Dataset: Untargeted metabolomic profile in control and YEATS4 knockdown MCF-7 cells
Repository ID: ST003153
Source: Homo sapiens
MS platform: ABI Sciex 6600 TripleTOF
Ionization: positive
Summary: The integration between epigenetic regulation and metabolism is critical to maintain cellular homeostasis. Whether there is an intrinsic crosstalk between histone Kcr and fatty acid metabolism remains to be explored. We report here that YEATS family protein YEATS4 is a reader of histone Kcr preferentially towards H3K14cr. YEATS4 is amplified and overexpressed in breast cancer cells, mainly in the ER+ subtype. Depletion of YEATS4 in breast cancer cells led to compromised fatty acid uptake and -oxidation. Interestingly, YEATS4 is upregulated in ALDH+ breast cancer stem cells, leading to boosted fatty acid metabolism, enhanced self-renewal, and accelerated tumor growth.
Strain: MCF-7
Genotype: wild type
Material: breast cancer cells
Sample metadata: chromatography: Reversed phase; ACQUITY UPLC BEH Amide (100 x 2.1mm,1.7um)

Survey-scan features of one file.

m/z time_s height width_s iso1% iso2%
306.094 244 6.7e5 4 9 1
132.107 244 4.8e5 4 5 -
86.099 244 3.7e5 4 5 -
301.155 244 1.6e5 3 12 -
244.089 244 8.2e4 4 8 -
230.079 244 7.6e4 5 8 -
135.125 244 2.4e4 4 - -
470.204 244 2.2e4 3 18 -
211.083 244 2.1e4 6 10 -
89.117 244 1.7e4 4 6 -
235.605 244 1.7e4 4 17 -
322.069 244 3.6e5 4 9 6
152.062 244 2.0e5 5 5 -
284.110 244 1.1e5 5 - -
589.197 244 4.6e4 3 24 5
256.974 247 2.4e4 10 - -
546.354 248 7.6e4 3 26 6
158.123 248 3.0e4 4 - -
159.118 249 1.8e4 4 12 -
223.116 251 3.6e4 4 15 -
243.193 254 2.0e4 3 13 38
170.055 254 1.4e4 5 - -
104.111 255 1.8e6 7 5 -
86.099 255 3.4e5 4 4 -
132.107 255 3.1e5 4 6 -
301.156 255 1.5e5 3 11 -
230.078 255 7.1e4 6 8 -
470.204 255 1.9e4 3 21 -
211.082 255 1.8e4 6 - -
118.090 255 2.6e5 3 5 -
221.194 255 1.7e5 4 11 1
220.126 257 2.9e5 3 - -
242.108 257 3.7e4 3 - -
258.074 257 2.2e4 4 10 -
202.114 257 2.0e4 3 10 -
212.082 259 3.7e4 3 13 -
218.148 260 5.1e6 3 8 1
159.071 260 8.7e4 3 8 -
321.251 260 3.1e4 3 - -
435.287 260 2.8e4 3 27 -
85.030 260 1.6e4 4 - -
316.117 260 1.5e4 3 14 -
188.011 262 3.2e4 4 8 8
248.035 262 3.2e4 5 8 6
319.112 262 2.5e4 4 17 -
150.063 262 1.2e5 4 9 5
133.036 262 1.0e5 4 6 -
337.069 262 3.6e4 3 - -
229.040 262 1.4e4 4 - -
140.006 266 2.5e4 21 - -
124.028 266 1.4e4 21 - -
98.978 267 1.2e5 13 - -
71.954 268 1.5e4 19 - -
256.975 269 4.6e4 12 7 -
198.095 270 6.5e4 3 7 -
288.995 275 4.4e4 4 7 9
163.975 275 3.9e4 4 - -
126.026 276 1.3e6 3 2 3
501.087 276 1.1e5 3 11 17
251.047 276 1.0e5 3 - -
626.107 276 8.8e4 3 16 22
414.015 276 5.7e4 4 9 13
108.015 276 5.5e4 4 - -
395.040 276 3.4e4 3 33 8
376.067 276 2.8e4 3 - -
751.128 276 2.7e4 3 23 33
876.149 276 2.1e4 3 - -
773.112 277 2.1e4 4 23 32
280.060 278 2.0e4 4 - -
345.056 278 1.5e4 3 13 -
182.089 279 5.9e5 4 8 -
305.138 279 5.0e5 4 13 1
136.081 279 4.5e5 4 6 -
165.060 279 4.0e5 4 7 -
123.048 279 1.4e5 4 - -
119.053 279 8.2e4 4 - -
147.049 279 7.3e4 4 9 -
91.057 279 3.6e4 4 7 -
95.052 279 1.9e4 4 7 -
113.003 279 2.7e4 3 - -
268.137 279 1.6e4 3 - -
72.084 280 3.2e5 4 4 -
118.090 280 2.1e5 4 - -
285.087 280 7.5e4 3 - -
130.054 280 6.2e4 3 - -
349.084 280 2.6e4 4 - -
228.026 280 1.8e4 2 - -
84.047 280 1.6e4 3 - -
241.088 281 8.0e4 3 8 -
219.106 281 5.4e4 3 - -
229.164 282 7.9e4 4 - -
204.132 286 5.6e6 5 7 1
241.163 286 1.3e5 5 11 -
407.255 286 7.0e4 3 21 -
85.030 286 3.6e4 5 - -
203.511 286 1.4e4 3 - -
145.054 287 7.7e4 5 9 -
262.175 287 5.1e4 4 17 3
144.106 287 1.7e4 5 - -
243.180 289 1.4e4 3 15 -
188.080 289 9.8e4 7 10 4
309.151 289 8.3e4 6 20 -
131.086 289 1.4e4 3 - -
70.067 291 6.3e5 8 3 -
384.160 291 5.4e4 3 19 -
214.047 291 2.9e4 5 - -
368.181 291 1.7e4 3 24 -
116.075 292 1.3e6 8 5 -
269.091 292 7.0e4 3 9 -
189.093 294 3.9e4 3 - -
130.054 294 1.7e4 3 - -
157.102 294 2.1e4 3 - -
198.094 296 1.5e4 3 10 -
120.106 296 2.4e4 12 7 -
248.159 300 2.6e4 3 10 -
94.932 303 3.3e4 9 - -
176.883 303 6.1e5 7 1 18
136.945 303 1.7e5 4 2 12
372.844 303 3.0e4 4 5 -
470.826 303 2.3e4 5 8 -
191.989 303 1.7e4 4 - -
568.807 303 1.6e4 4 12 -
234.926 304 1.7e5 4 4 19
332.908 304 6.5e4 4 8 29
290.896 304 4.6e4 4 - -
192.913 304 3.4e4 4 - -
330.832 304 3.0e4 6 4 -
412.781 304 1.6e4 7 5 -
274.863 304 1.5e4 6 - -
693.301 305 1.8e4 3 30 18
232.850 305 1.6e4 9 - -
314.800 306 3.2e4 9 3 34
124.091 310 1.7e4 9 7 -
161.098 311 3.9e4 5 6 1
117.070 311 4.9e4 4 - -
120.106 312 2.3e4 19 6 -
116.074 313 6.6e4 15 - -
70.067 314 3.6e4 15 4 -
131.122 316 4.6e4 5 6 -
114.095 316 3.8e4 6 6 -
417.263 318 9.3e4 4 16 2
187.115 318 6.9e4 4 - -
170.123 320 4.2e4 3 8 -
110.031 322 2.8e4 3 - -
351.083 323 3.6e4 3 10 7
86.062 323 1.9e4 3 - -
203.146 325 7.2e4 3 - -
90.058 325 2.1e5 6 - -
263.156 326 8.3e4 4 9 -
132.081 327 3.7e6 5 3 -
247.067 327 8.9e4 3 8 -
114.070 327 2.8e4 5 - -
154.063 327 2.0e4 4 - -
173.026 327 1.6e4 3 - -
170.038 329 2.6e4 6 - -
351.082 329 1.6e4 3 - -
173.098 329 1.5e4 3 - -
120.070 330 3.8e5 3 3 -
74.062 330 1.8e5 3 3 -
102.058 330 1.2e5 3 - -
188.110 330 8.1e4 3 - -
247.150 330 4.2e4 3 10 -
171.081 330 1.5e4 3 - -
229.126 330 1.5e4 3 - -
305.082 331 8.5e4 3 - -
327.065 331 2.0e4 2 - -
162.118 331 6.5e5 3 5 -
164.035 331 1.6e5 4 4 -
387.087 331 1.4e4 3 - -
352.011 332 3.4e4 5 - -
234.926 332 2.7e4 3 - -
268.025 332 2.1e4 3 - -
246.042 332 1.4e4 4 - -
328.049 333 7.4e4 5 7 -
134.023 333 3.6e4 7 - -
125.024 333 1.4e4 4 - -
184.100 334 1.1e5 5 - -
298.037 334 3.8e4 7 9 -
187.002 335 9.2e5 6 4 1
292.971 335 3.1e5 6 5 1
597.036 335 2.3e5 4 17 4
456.985 335 2.1e5 6 10 -
104.995 335 1.9e5 6 3 -
374.977 335 1.7e5 6 8 -
550.972 335 2.9e4 4 38 -
685.963 335 2.2e4 4 17 -
574.067 335 1.7e4 5 14 -
269.010 335 1.8e6 5 5 1
515.030 335 4.4e5 4 12 3
433.023 335 4.3e5 4 10 2
538.992 335 2.5e5 5 11 -
620.999 335 2.3e5 4 12 -
703.005 335 1.8e5 4 16 -
679.043 335 1.5e5 4 21 5
785.012 335 1.4e5 4 19 -
351.015 335 1.3e5 5 - -
644.960 335 9.4e4 5 13 -
867.019 335 9.2e4 4 22 -
726.967 335 9.0e4 5 16 -
761.049 335 8.6e4 4 29 7
